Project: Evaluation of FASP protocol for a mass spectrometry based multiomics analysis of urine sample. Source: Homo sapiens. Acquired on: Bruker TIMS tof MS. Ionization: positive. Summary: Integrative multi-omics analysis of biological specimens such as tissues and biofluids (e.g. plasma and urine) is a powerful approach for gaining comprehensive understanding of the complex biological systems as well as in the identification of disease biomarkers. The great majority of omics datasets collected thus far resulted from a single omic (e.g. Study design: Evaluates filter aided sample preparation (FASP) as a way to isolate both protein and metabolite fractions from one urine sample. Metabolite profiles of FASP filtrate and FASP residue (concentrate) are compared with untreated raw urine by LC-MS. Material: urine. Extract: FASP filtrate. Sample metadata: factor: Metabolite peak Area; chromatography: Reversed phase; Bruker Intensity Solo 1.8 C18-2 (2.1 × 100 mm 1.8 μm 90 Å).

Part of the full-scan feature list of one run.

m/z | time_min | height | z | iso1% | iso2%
203.046 | 4.67 | 3.5e3 | - | - | -
85.027 | 4.67 | 2.6e3 | - | - | -
78.033 | 4.67 | 2.1e3 | - | - | -
322.081 | 4.67 | 2.1e3 | - | - | -
266.103 | 4.67 | 1.8e3 | - | - | -
356.130 | 4.67 | 1.7e3 | - | - | -
227.052 | 4.68 | 7.9e3 | - | - | -
209.042 | 4.68 | 7.3e3 | 1 | 12 | -
80.049 | 4.68 | 4.6e3 | - | - | -
60.080 | 4.68 | 3.5e3 | - | - | -
110.059 | 4.68 | 2.4e3 | - | - | -
198.073 | 4.68 | 1.9e3 | - | - | -
438.102 | 4.69 | 8.1e3 | 1 | 22 | 8
240.033 | 4.69 | 6.4e3 | 1 | 14 | -
53.038 | 4.69 | 3.9e3 | - | - | -
192.030 | 4.69 | 2.6e3 | - | - | -
67.041 | 4.69 | 2.5e3 | - | - | -
51.022 | 4.69 | 2.2e3 | - | - | -
244.151 | 4.70 | 7.5e3 | - | - | -
199.105 | 4.70 | 7.1e3 | 1 | 11 | -
112.074 | 4.70 | 6.7e3 | - | - | -
122.025 | 4.70 | 2.1e3 | - | - | -
455.205 | 4.70 | 2.0e3 | - | - | -
426.058 | 4.70 | 1.8e3 | - | - | -
242.043 | 4.71 | 6.5e3 | - | - | -
175.106 | 4.71 | 5.7e3 | - | - | -
308.149 | 4.71 | 4.6e3 | - | - | -
259.071 | 4.71 | 4.6e3 | 1 | 20 | -
332.088 | 4.71 | 3.7e3 | - | - | -
46.065 | 4.71 | 3.4e3 | - | - | -
157.095 | 4.71 | 3.3e3 | - | - | -
137.044 | 4.71 | 2.9e3 | - | - | -
152.030 | 4.71 | 2.7e3 | - | - | -
314.077 | 4.71 | 2.5e3 | 1 | 27 | -
285.050 | 4.71 | 2.3e3 | - | - | -
188.126 | 4.71 | 1.9e3 | - | - | -
220.061 | 4.72 | 8.9e3 | 1 | 15 | -
224.125 | 4.72 | 5.6e3 | - | - | -
316.109 | 4.72 | 4.7e3 | 1 | 16 | -
164.080 | 4.72 | 3.7e3 | - | - | -
56.049 | 4.72 | 3.0e3 | - | - | -
292.198 | 4.72 | 2.9e3 | - | - | -
310.172 | 4.72 | 2.5e3 | - | - | -
314.121 | 4.72 | 2.0e3 | - | - | -
269.084 | 4.72 | 1.8e3 | - | - | -
196.004 | 4.72 | 1.8e3 | - | - | -
130.048 | 4.73 | 9.4e3 | 1 | 9 | -
88.038 | 4.73 | 5.9e3 | - | - | -
187.105 | 4.73 | 3.9e3 | 1 | 15 | -
289.082 | 4.73 | 2.5e3 | - | - | -
237.121 | 4.73 | 2.2e3 | - | - | -
240.120 | 4.73 | 1.8e3 | - | - | -
84.044 | 4.74 | 2.6e3 | - | - | -
223.105 | 4.74 | 2.4e3 | - | - | -
292.099 | 4.74 | 2.2e3 | - | - | -
152.055 | 4.74 | 2.1e3 | - | - | -
343.084 | 4.74 | 2.0e3 | - | - | -
302.204 | 4.75 | 7.0e3 | 1 | 13 | -
187.055 | 4.75 | 4.7e3 | - | - | -
251.147 | 4.75 | 3.9e3 | - | - | -
342.114 | 4.75 | 2.9e3 | - | - | -
177.100 | 4.75 | 1.9e3 | - | - | -
456.204 | 4.75 | 1.8e3 | 1 | 34 | -
226.116 | 4.76 | 6.6e3 | - | - | -
72.080 | 4.76 | 6.5e3 | - | - | -
173.053 | 4.76 | 5.0e3 | 1 | 21 | -
42.033 | 4.76 | 4.1e3 | - | - | -
301.136 | 4.76 | 3.7e3 | - | - | -
402.170 | 4.76 | 3.1e3 | 1 | 26 | -
166.048 | 4.76 | 2.5e3 | - | - | -
243.095 | 4.76 | 2.2e3 | - | - | -
160.074 | 4.76 | 2.2e3 | - | - | -
283.126 | 4.76 | 2.2e3 | - | - | -
536.166 | 4.76 | 1.7e3 | - | - | -
264.087 | 4.77 | 4.5e3 | - | - | -
213.121 | 4.77 | 3.2e3 | - | - | -
148.037 | 4.77 | 2.9e3 | - | - | -
169.131 | 4.77 | 2.4e3 | - | - | -
512.097 | 4.77 | 2.2e3 | - | - | -
547.133 | 4.78 | 7.0e3 | 1 | 25 | -
195.110 | 4.78 | 6.7e3 | - | - | -
729.173 | 4.78 | 2.6e3 | 1 | 40 | -
483.115 | 4.78 | 2.4e3 | 1 | 21 | -
260.146 | 4.78 | 2.1e3 | - | - | -
425.198 | 4.78 | 1.8e3 | - | - | -
315.112 | 4.78 | 1.7e3 | - | - | -
365.091 | 4.79 | 9.5e3 | 1 | 17 | -
162.020 | 4.79 | 6.1e3 | - | - | -
196.142 | 4.79 | 4.5e3 | - | - | -
297.141 | 4.79 | 4.1e3 | 1 | 26 | -
240.084 | 4.79 | 4.0e3 | - | - | -
118.085 | 4.79 | 3.8e3 | - | - | -
140.043 | 4.79 | 3.5e3 | - | - | -
153.039 | 4.79 | 2.2e3 | - | - | -
212.089 | 4.80 | 8.0e3 | 1 | 13 | -
300.053 | 4.80 | 4.2e3 | - | - | -
244.126 | 4.80 | 3.9e3 | - | - | -
125.069 | 4.80 | 3.9e3 | - | - | -
558.244 | 4.80 | 3.5e3 | 2 | 65 | -
285.079 | 4.80 | 1.8e3 | - | - | -
195.063 | 4.81 | 3.8e3 | - | - | -
293.111 | 4.81 | 2.9e3 | - | - | -
348.135 | 4.81 | 2.8e3 | - | - | -
60.044 | 4.81 | 2.7e3 | - | - | -
197.090 | 4.81 | 2.4e3 | - | - | -
447.102 | 4.81 | 2.0e3 | - | - | -
651.159 | 4.82 | 8.4e3 | 1 | 35 | 10
173.090 | 4.82 | 8.1e3 | 1 | 10 | -
150.053 | 4.82 | 8.0e3 | 1 | 8 | -
348.064 | 4.82 | 6.7e3 | 1 | 18 | -
504.187 | 4.82 | 5.5e3 | 1 | 31 | -
61.039 | 4.82 | 4.2e3 | - | - | -
127.085 | 4.82 | 3.6e3 | - | - | -
303.187 | 4.82 | 3.5e3 | 1 | 24 | -
358.145 | 4.82 | 1.9e3 | - | - | -
254.108 | 4.83 | 9.4e3 | 1 | 15 | -
301.172 | 4.83 | 6.3e3 | 1 | 20 | -
128.069 | 4.83 | 6.1e3 | - | - | -
243.069 | 4.83 | 4.1e3 | - | - | -
58.064 | 4.83 | 3.4e3 | - | - | -
316.093 | 4.83 | 3.4e3 | - | - | -
181.095 | 4.83 | 2.8e3 | - | - | -
214.116 | 4.83 | 2.0e3 | - | - | -
265.082 | 4.83 | 7.7e3 | 1 | 13 | -
549.239 | 4.83 | 5.2e3 | 2 | 57 | -
361.167 | 4.83 | 5.1e3 | 1 | 21 | -
322.103 | 4.84 | 7.2e3 | 1 | 16 | 12
484.160 | 4.84 | 5.3e3 | 1 | 26 | -
318.151 | 4.84 | 3.4e3 | 1 | 26 | -
283.137 | 4.84 | 2.7e3 | - | - | -
160.095 | 4.84 | 2.4e3 | - | - | -
271.072 | 4.84 | 2.2e3 | - | - | -
304.098 | 4.85 | 7.3e3 | 1 | 13 | -
345.125 | 4.85 | 2.9e3 | - | - | -
451.113 | 4.85 | 2.3e3 | 1 | 26 | -
361.135 | 4.85 | 2.1e3 | 1 | 34 | -
182.127 | 4.86 | 7.9e3 | 1 | 17 | -
575.187 | 4.86 | 7.0e3 | 1 | 23 | -
166.070 | 4.86 | 5.8e3 | - | - | -
194.101 | 4.86 | 3.6e3 | - | - | -
267.167 | 4.86 | 2.8e3 | - | - | -
300.072 | 4.87 | 4.1e3 | - | - | -
287.120 | 4.87 | 2.7e3 | - | - | -
134.025 | 4.87 | 2.0e3 | - | - | -
263.147 | 4.87 | 2.0e3 | - | - | -
229.055 | 4.87 | 1.9e3 | - | - | -
285.152 | 4.88 | 9.0e3 | 1 | 14 | -
282.141 | 4.88 | 8.6e3 | - | - | -
86.095 | 4.88 | 6.7e3 | - | - | -
210.074 | 4.88 | 4.8e3 | 1 | 18 | -
132.064 | 4.88 | 4.3e3 | - | - | -
167.042 | 4.88 | 3.8e3 | - | - | -
343.146 | 4.88 | 3.5e3 | - | - | -
256.173 | 4.88 | 2.4e3 | - | - | -
287.103 | 4.88 | 2.1e3 | - | - | -
68.024 | 4.88 | 1.9e3 | - | - | -
266.066 | 4.88 | 1.8e3 | - | - | -
538.120 | 4.89 | 6.5e3 | 1 | 27 | -
293.071 | 4.89 | 5.0e3 | 1 | 25 | -
204.063 | 4.89 | 4.9e3 | 1 | 17 | -
346.050 | 4.89 | 3.5e3 | - | - | -
221.089 | 4.89 | 2.9e3 | - | - | -
363.122 | 4.89 | 2.6e3 | - | - | -
156.136 | 4.89 | 2.5e3 | - | - | -
285.051 | 4.89 | 2.5e3 | - | - | -
403.224 | 4.89 | 2.4e3 | - | - | -
218.099 | 4.89 | 2.4e3 | - | - | -
397.177 | 4.89 | 2.0e3 | - | - | -
413.136 | 4.89 | 1.9e3 | 1 | 31 | -
380.143 | 4.89 | 1.8e3 | 1 | 37 | -
198.059 | 4.89 | 1.8e3 | - | - | -
57.033 | 4.89 | 1.8e3 | - | - | -
73.028 | 4.89 | 1.8e3 | - | - | -
328.183 | 4.89 | 1.7e3 | - | - | -
226.141 | 4.90 | 4.6e3 | - | - | -
172.095 | 4.90 | 4.4e3 | - | - | -
133.048 | 4.90 | 3.1e3 | - | - | -
513.126 | 4.90 | 2.6e3 | - | - | -
218.045 | 4.90 | 2.4e3 | - | - | -
348.112 | 4.90 | 2.3e3 | - | - | -
339.173 | 4.90 | 2.2e3 | - | - | -
144.100 | 4.90 | 2.2e3 | - | - | -
275.104 | 4.90 | 1.9e3 | - | - | -
200.089 | 4.91 | 6.4e3 | 1 | 13 | -
242.043 | 4.91 | 3.7e3 | - | - | -
383.188 | 4.91 | 3.3e3 | - | - | -
215.137 | 4.91 | 2.5e3 | - | - | -
341.068 | 4.91 | 2.3e3 | - | - | -
137.044 | 4.91 | 2.2e3 | - | - | -
195.074 | 4.91 | 2.1e3 | - | - | -
226.066 | 4.91 | 2.0e3 | - | - | -
222.072 | 4.91 | 1.8e3 | - | - | -
308.112 | 4.91 | 1.8e3 | - | - | -
152.030 | 4.91 | 1.8e3 | - | - | -
302.156 | 4.92 | 4.0e3 | 1 | 27 | -
380.107 | 4.92 | 3.2e3 | 1 | 26 | -
88.038 | 4.92 | 2.8e3 | - | - | -
189.036 | 4.92 | 2.6e3 | - | - | -
525.126 | 4.92 | 2.6e3 | - | - | -
401.125 | 4.92 | 1.9e3 | - | - | -
